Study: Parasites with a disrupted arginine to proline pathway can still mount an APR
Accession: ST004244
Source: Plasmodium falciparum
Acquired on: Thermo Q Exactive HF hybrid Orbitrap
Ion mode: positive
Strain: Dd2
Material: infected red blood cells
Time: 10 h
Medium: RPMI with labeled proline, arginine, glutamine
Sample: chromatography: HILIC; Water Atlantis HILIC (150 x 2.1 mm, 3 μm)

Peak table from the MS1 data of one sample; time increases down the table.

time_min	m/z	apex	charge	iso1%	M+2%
1.38	118.065	6.2e5	-	-	-
1.38	194.154	5.1e5	-	-	-
1.40	74.096	2.8e6	-	-	-
1.40	158.027	1.3e6	-	-	-
1.41	141.000	5.0e5	-	-	-
1.41	265.003	2.7e6	1	3	-
1.42	186.222	1.2e6	-	-	-
1.43	100.075	4.1e6	1	6	-
1.44	74.096	2.1e6	-	-	-
1.45	118.065	5.9e5	-	-	-
1.45	74.096	2.3e6	-	-	-
1.45	195.088	1.4e6	1	9	-
1.45	153.077	4.5e5	-	-	-
1.46	100.076	3.7e6	-	-	-
1.47	74.096	2.0e6	-	-	-
1.47	100.076	4.1e6	-	-	-
1.47	153.077	4.6e5	1	8	-
1.48	118.065	5.8e5	-	-	-
1.48	141.000	4.7e5	-	-	-
1.50	250.987	1.9e6	-	-	-
1.52	141.000	4.8e5	-	-	-
1.52	74.096	1.6e6	-	-	-
1.52	216.085	8.4e5	-	-	-
1.53	100.076	4.2e6	1	5	-
1.54	74.096	1.8e6	-	-	-
1.54	158.027	1.2e6	-	-	-
1.54	153.077	4.5e5	-	-	-
1.55	171.149	4.8e5	-	-	-
1.55	102.128	3.0e6	-	-	-
1.55	199.188	8.5e5	1	7	-
1.55	100.075	4.1e6	-	-	-
1.55	158.027	1.1e6	-	-	-
1.57	216.085	7.5e5	-	-	-
1.58	194.154	5.0e5	-	-	-
1.58	125.090	1.6e6	-	-	-
1.58	197.173	5.9e5	-	-	-
1.59	102.128	2.2e6	-	-	-
1.59	158.027	1.1e6	-	-	-
1.59	199.189	6.3e5	-	-	-
1.62	100.076	3.0e6	-	-	-
1.63	158.027	1.2e6	-	-	-
1.66	196.169	3.8e6	-	-	-
1.66	758.219	4.5e5	1	68	51
1.66	684.201	9.1e5	1	61	38
1.67	158.027	9.9e5	-	-	-
1.68	199.189	5.7e5	-	-	-
1.68	532.439	5.5e5	1	29	5
1.68	688.587	4.5e5	1	50	-
1.68	196.169	3.7e6	-	-	-
1.68	660.555	2.2e6	-	-	-
1.68	610.182	1.7e6	1	49	32
1.68	658.539	1.4e6	1	44	-
1.68	686.570	1.1e6	1	47	-
1.68	662.572	9.1e5	1	48	-
1.68	684.554	6.9e5	1	44	-
1.69	536.165	2.1e6	1	36	21
1.70	638.571	3.5e6	1	41	2
1.70	636.555	3.4e6	1	46	-
1.70	339.288	2.7e6	1	22	3
1.70	634.539	2.5e6	1	40	-
1.70	612.555	1.5e6	1	37	9
1.70	663.452	1.3e6	1	45	12
1.70	610.539	1.0e6	1	43	-
1.70	640.588	7.8e5	1	42	9
1.70	337.273	5.6e5	1	21	-
1.70	341.304	4.9e5	1	24	-
1.70	643.527	4.4e5	1	40	-
1.70	608.524	4.3e5	1	36	-
1.70	661.558	1.0e6	-	-	-
1.70	632.523	7.7e5	1	44	-
1.70	125.091	1.1e6	-	-	-
1.71	447.346	9.0e5	1	30	5
1.72	398.337	7.0e5	1	24	-
1.72	682.361	6.7e5	1	38	9
1.72	382.342	6.2e5	1	24	-
1.73	125.091	1.1e6	-	-	-
1.73	149.023	2.1e6	-	-	-
1.73	462.323	1.4e6	-	-	-
1.74	420.276	1.0e6	-	-	-
1.75	196.170	3.7e6	-	-	-
1.75	371.315	6.6e5	-	-	-
1.75	409.183	6.3e5	1	24	-
1.77	149.023	3.1e6	1	8	-
1.77	383.330	2.4e6	1	29	4
1.77	392.287	1.3e6	-	-	-
1.77	171.138	1.0e6	-	-	-
1.77	363.252	6.5e5	1	23	-
1.77	403.232	5.1e5	1	28	-
1.77	367.335	4.6e5	-	-	-
1.77	403.305	4.1e5	1	23	-
1.77	379.237	2.6e6	-	-	-
1.77	526.410	4.2e5	1	36	-
1.78	172.115	2.2e6	1	10	4
1.78	528.426	8.5e5	-	-	-
1.78	380.241	6.5e5	-	-	-
1.78	251.046	6.2e5	-	-	-
1.81	365.222	3.1e6	1	27	4
1.81	313.143	1.3e6	1	20	-
1.81	351.206	8.3e5	1	28	-
1.81	502.410	6.6e5	1	32	-
1.81	91.054	6.4e5	-	-	-
1.81	279.159	6.2e5	1	17	-
1.81	425.304	5.5e5	-	-	-
1.81	283.263	5.4e5	1	18	-
1.81	343.153	5.1e5	1	23	-
1.81	205.086	4.7e5	-	-	-
1.81	163.075	1.4e6	1	11	-
1.81	255.231	7.4e5	1	19	-
1.81	321.166	4.3e5	-	-	-
1.81	713.654	4.2e5	1	54	16
1.82	116.053	7.7e5	-	-	-
1.82	269.247	6.3e5	1	19	-
1.82	531.407	3.2e6	1	33	5
1.82	546.285	1.0e6	1	36	8
1.82	157.122	7.3e5	1	8	-
1.82	330.263	4.2e5	-	-	-
1.82	149.060	4.1e5	-	-	-
1.83	325.237	1.8e6	1	21	-
1.83	447.383	1.7e6	1	30	6
1.83	512.300	1.6e6	1	31	-
1.83	307.226	1.3e6	1	19	-
1.83	323.175	1.0e6	1	19	-
1.83	241.216	5.8e5	1	15	-
1.83	683.607	5.7e5	1	44	-
1.83	478.316	4.9e5	1	24	-
1.83	295.226	4.6e5	1	17	-
1.83	313.237	6.8e5	1	22	-
1.85	657.592	2.0e6	1	44	12
1.85	339.289	1.8e6	1	21	-
1.85	638.571	1.3e6	1	41	-
1.85	612.555	1.1e6	1	34	8
1.85	707.605	5.6e5	1	47	-
1.85	610.539	5.0e5	1	48	-
1.85	730.681	4.6e5	1	44	-
1.85	640.588	4.2e5	1	41	-
1.86	270.279	7.9e5	-	-	-
1.87	250.987	2.0e6	-	-	-
1.87	223.988	1.5e6	1	6	-
1.87	313.273	9.3e5	-	-	-
1.87	393.285	1.8e6	1	25	-
1.87	376.259	6.9e5	1	25	-
1.87	421.317	6.6e5	1	27	-
1.87	227.200	5.1e5	1	16	-
1.89	277.128	2.4e6	1	14	-
1.89	157.049	7.6e5	-	-	-
1.89	699.602	5.6e5	-	-	-
1.89	729.649	4.8e5	1	52	15
1.89	449.148	4.2e5	1	21	-
1.89	263.081	4.1e5	-	-	-
1.90	723.599	7.9e5	1	52	-
1.90	203.091	7.8e5	-	-	-
1.90	119.086	6.4e5	-	-	-
1.90	674.643	4.1e5	1	50	-
1.90	77.956	1.0e6	-	-	-
1.91	284.294	4.5e5	1	18	-
1.92	98.984	8.6e5	-	-	-
1.92	211.109	4.5e5	-	-	-
1.92	267.171	3.0e6	1	14	-
1.92	650.645	1.8e6	1	53	13
1.92	77.956	1.2e6	-	-	-
1.92	156.138	9.3e5	1	11	-
1.92	77.957	7.5e5	-	-	-
1.92	632.634	5.6e5	1	54	-
1.93	646.612	4.0e6	1	48	-
1.93	630.617	3.3e6	1	45	6
1.93	628.601	1.6e6	1	50	-
1.93	174.149	8.7e5	1	10	-
1.93	746.676	6.3e5	1	50	13
1.93	78.068	5.7e5	-	-	-
1.93	604.602	5.7e5	1	52	-
1.93	670.610	4.1e5	1	49	-
1.93	622.612	1.6e6	1	39	10
1.93	620.596	1.1e6	1	42	-
1.94	602.586	4.3e5	1	50	-
1.94	401.340	5.2e5	1	35	-
1.96	641.259	8.0e5	-	-	-
1.96	118.065	7.1e5	-	-	-
1.96	566.550	9.8e5	1	35	-
1.96	135.080	8.7e5	-	-	-
1.96	115.075	7.5e5	-	-	-
1.97	568.566	1.1e6	1	41	7
1.97	120.089	7.0e5	-	-	-
1.97	538.519	3.2e6	1	36	6
1.97	520.508	1.8e6	1	42	8
1.97	158.027	1.4e6	-	-	-
1.97	400.253	1.2e6	-	-	-
1.97	493.217	8.5e5	1	30	-
1.97	476.191	4.8e5	1	30	-
1.98	667.661	4.4e5	1	20	-
1.98	107.085	1.4e6	-	-	-
1.99	665.655	3.9e6	1	43	-
1.99	91.054	1.8e6	1	6	-
1.99	186.222	1.3e6	-	-	-
1.99	163.075	5.0e5	-	-	-
1.99	540.535	4.5e5	-	-	-
1.99	105.070	4.3e5	-	-	-
1.99	397.200	2.4e6	1	29	5
1.99	107.085	1.8e6	1	8	-
2.00	295.117	2.3e6	1	20	-
2.00	103.801	1.6e6	-	-	-
2.00	103.802	1.4e6	-	-	-
2.00	118.065	9.2e5	-	-	-
2.00	133.065	9.1e5	1	15	-
2.00	108.058	9.0e5	-	-	-
2.00	637.623	8.7e5	1	46	10
2.00	108.059	7.6e5	-	-	-
2.00	462.275	1.1e6	1	13	-
2.00	488.300	7.9e5	-	-	-
2.01	228.195	2.5e6	-	-	-
2.01	136.021	4.8e5	-	-	-
2.02	195.088	7.6e5	-	-	-
2.02	197.173	6.2e5	-	-	-
2.03	226.180	2.7e6	1	15	-
2.03	387.192	2.4e6	1	22	-
2.03	244.190	1.5e6	1	20	-
2.03	269.128	1.1e6	-	-	-
2.03	123.081	7.6e5	-	-	-
2.03	420.346	5.3e5	1	24	-
2.03	208.169	4.8e5	-	-	-
2.03	247.226	4.6e5	1	18	-
2.04	74.096	6.6e5	-	-	-
2.05	102.128	1.3e6	1	8	-
2.05	443.206	4.2e5	-	-	-
2.05	192.138	1.5e6	-	-	-
2.05	223.976	6.7e5	-	-	-
2.06	237.992	1.1e6	-	-	-
2.06	310.061	2.2e6	1	5	-
2.06	284.294	1.4e6	1	20	-
2.06	501.988	6.2e5	-	-	-
2.06	451.172	5.0e5	1	31	-
2.06	266.000	4.5e5	-	-	-
2.06	338.092	4.1e5	-	-	-
2.07	354.336	1.1e6	1	20	-
2.07	256.117	8.0e5	1	13	-
2.07	280.263	4.5e5	-	-	-
2.07	333.299	4.1e5	-	-	-
2.07	102.128	1.2e6	-	-	-
2.07	474.248	6.6e5	1	28	-
2.07	224.091	4.3e5	-	-	-
2.08	74.096	7.6e5	-	-	-
2.08	277.200	7.1e5	-	-	-
2.08	350.326	6.9e5	-	-	-
2.08	249.206	6.9e5	1	13	-
2.08	294.227	6.1e5	1	16	-
2.08	228.232	8.4e5	1	18	-
2.08	352.320	1.9e6	1	28	-
2.08	171.138	6.6e5	-	-	-
2.08	319.283	5.2e5	1	23	-
2.09	100.075	4.0e6	-	-	-
2.09	462.211	3.2e6	1	26	4
2.09	445.185	2.8e6	1	27	5
2.09	125.090	1.6e6	-	-	-
2.09	102.128	1.1e6	-	-	-
2.09	717.612	9.4e5	1	53	13
2.09	336.310	7.2e5	1	20	-
2.09	256.263	6.5e5	1	22	-
2.10	75.737	4.5e5	-	-	-
2.10	308.279	1.1e6	1	16	-
2.10	291.252	1.1e6	1	18	-
2.10	183.113	7.5e5	-	-	-
2.10	279.180	4.5e5	-	-	-
2.10	221.138	4.1e5	-	-	-
2.11	195.088	1.3e6	1	9	-
2.11	394.352	6.6e5	-	-	-
2.11	293.195	6.5e5	-	-	-
2.11	235.154	6.1e5	-	-	-
2.11	211.133	5.9e5	-	-	-
2.11	235.190	5.7e5	-	-	-
2.11	141.091	4.8e5	-	-	-
2.11	200.201	4.6e5	-	-	-
2.11	458.347	4.4e5	1	25	-
2.11	431.206	4.0e6	1	25	5
2.11	315.133	3.8e6	1	19	-
2.11	183.078	2.0e6	-	-	-
2.11	172.169	1.6e6	1	9	-
2.11	336.325	1.0e6	1	23	-
2.11	101.060	7.4e5	-	-	-
2.11	282.278	6.8e5	1	20	-
2.11	380.336	6.6e5	1	22	-
2.11	298.273	6.1e5	1	18	-
2.11	438.378	6.0e5	-	-	-
2.11	476.264	5.9e5	-	-	-
2.11	193.159	5.8e5	-	-	-
2.11	169.086	5.7e5	-	-	-
2.11	324.289	5.4e5	1	26	-
2.11	167.107	5.2e5	-	-	-
2.11	424.362	5.1e5	1	26	-
2.11	121.101	4.7e5	-	-	-
2.11	348.289	4.7e5	-	-	-
2.11	181.122	4.5e5	-	-	-
2.11	153.091	4.4e5	-	-	-
2.11	345.144	4.3e5	-	-	-
2.11	347.159	4.2e5	-	-	-
2.11	227.127	4.2e5	-	-	-
2.11	375.154	4.1e5	-	-	-
2.12	226.180	4.3e6	1	15	-
2.12	244.190	4.1e6	1	13	-
2.12	326.305	3.3e6	1	24	-
2.12	163.133	3.2e6	1	7	4
2.12	181.026	2.6e6	-	-	-
2.12	297.133	2.5e6	1	14	9
2.12	255.112	2.4e6	-	-	-
2.12	301.118	2.2e6	1	18	-
2.12	279.093	2.1e6	1	20	-
2.12	214.180	1.9e6	1	14	-
2.12	198.053	1.5e6	-	-	-
2.12	333.144	1.4e6	1	15	-
2.12	123.081	1.4e6	-	-	-
2.12	577.518	1.2e6	1	41	10
2.12	361.139	9.5e5	1	19	-
2.12	172.133	9.4e5	-	-	-
2.12	97.065	7.9e5	-	-	-
2.12	212.164	7.5e5	-	-	-
2.12	183.101	7.2e5	-	-	-
2.12	115.075	7.0e5	-	-	-
2.12	107.070	6.1e5	-	-	-
2.12	211.169	6.0e5	-	-	-
2.12	109.101	6.0e5	-	-	-
2.12	306.242	5.9e5	-	-	-
2.12	155.106	5.8e5	-	-	-
2.12	95.085	5.6e5	-	-	-
2.12	599.503	5.3e5	1	38	-
2.12	256.227	5.0e5	-	-	-
2.12	329.149	4.6e5	-	-	-
2.12	476.191	4.5e5	-	-	-
2.12	377.170	4.2e5	-	-	-
2.12	139.075	4.1e5	-	-	-
2.12	316.284	4.1e5	-	-	-
2.12	603.534	1.7e6	1	48	-
2.12	601.518	1.2e6	1	44	-
2.12	377.044	6.5e5	-	-	-
2.12	242.211	5.3e5	-	-	-
2.13	147.931	1.6e6	-	-	-
2.13	190.957	1.4e6	-	-	-
2.13	149.931	1.4e6	-	-	-
2.13	207.159	1.4e6	-	-	-
2.13	171.149	1.4e6	1	11	-
2.13	575.503	6.9e5	1	37	-
2.13	188.958	1.5e6	-	-	-
2.13	313.273	9.3e5	-	-	-
2.13	339.289	9.0e5	1	20	-
2.13	217.107	6.1e5	-	-	-
2.13	499.056	4.3e5	-	-	-
2.14	158.027	2.3e6	-	-	-
2.14	216.085	1.2e6	1	11	-
2.14	141.000	8.6e5	-	-	-
2.16	118.065	1.0e6	-	-	-
2.16	728.168	7.0e5	1	39	32
2.19	285.046	4.2e5	-	-	-
2.20	338.049	1.5e6	-	-	-
2.20	713.065	8.0e5	-	-	-
2.20	446.053	7.2e5	-	-	-
2.20	711.068	6.9e5	-	-	-
2.20	715.063	6.6e5	-	-	-
2.20	342.043	5.0e5	-	-	-
2.20	119.086	4.7e5	-	-	-
2.21	340.046	1.1e6	-	-	-
2.21	336.052	7.3e5	-	-	-
2.21	179.040	5.0e5	-	-	-
2.21	448.050	4.6e5	-	-	-
2.22	177.043	4.6e5	-	-	-
2.22	100.076	3.4e6	-	-	-
2.22	158.027	1.4e6	-	-	-
2.23	444.056	6.7e5	-	-	-
2.26	250.987	2.8e6	-	-	-
2.27	100.075	3.6e6	-	-	-
2.29	100.076	3.6e6	-	-	-
2.30	250.987	3.1e6	-	-	-
2.32	158.027	1.3e6	-	-	-
2.33	141.000	5.0e5	-	-	-
2.35	196.169	4.0e6	-	-	-
2.35	250.987	3.5e6	-	-	-
2.35	265.003	1.9e6	-	-	-
2.35	102.128	7.1e5	-	-	-
2.37	119.086	5.5e5	-	-	-
2.38	460.268	4.4e5	1	28	-
2.38	125.090	1.6e6	-	-	-
2.45	100.075	4.0e6	-	-	-
2.45	265.003	1.6e6	-	-	-
2.46	158.027	1.2e6	-	-	-
2.47	100.076	3.7e6	-	-	-
2.50	102.128	1.3e6	-	-	-
2.50	74.096	5.1e5	-	-	-
2.51	195.088	2.1e6	1	10	-
2.51	153.077	6.5e5	-	-	-
2.51	100.076	4.0e6	-	-	-
2.52	158.027	1.0e6	-	-	-
2.53	214.180	2.0e6	-	-	-
2.53	448.232	6.7e5	1	30	-
2.53	431.206	4.5e5	1	24	-
2.53	199.180	1.6e6	1	13	-
2.53	172.169	1.1e6	1	9	-
2.53	183.078	5.8e5	-	-	-
2.53	74.096	5.8e5	-	-	-
2.53	217.107	4.1e5	1	14	-
2.54	300.289	3.8e6	1	18	2
2.54	315.133	2.7e6	1	20	-
2.54	328.320	2.0e6	1	21	-
2.54	301.118	1.7e6	1	16	-
2.54	326.305	1.5e6	1	23	-
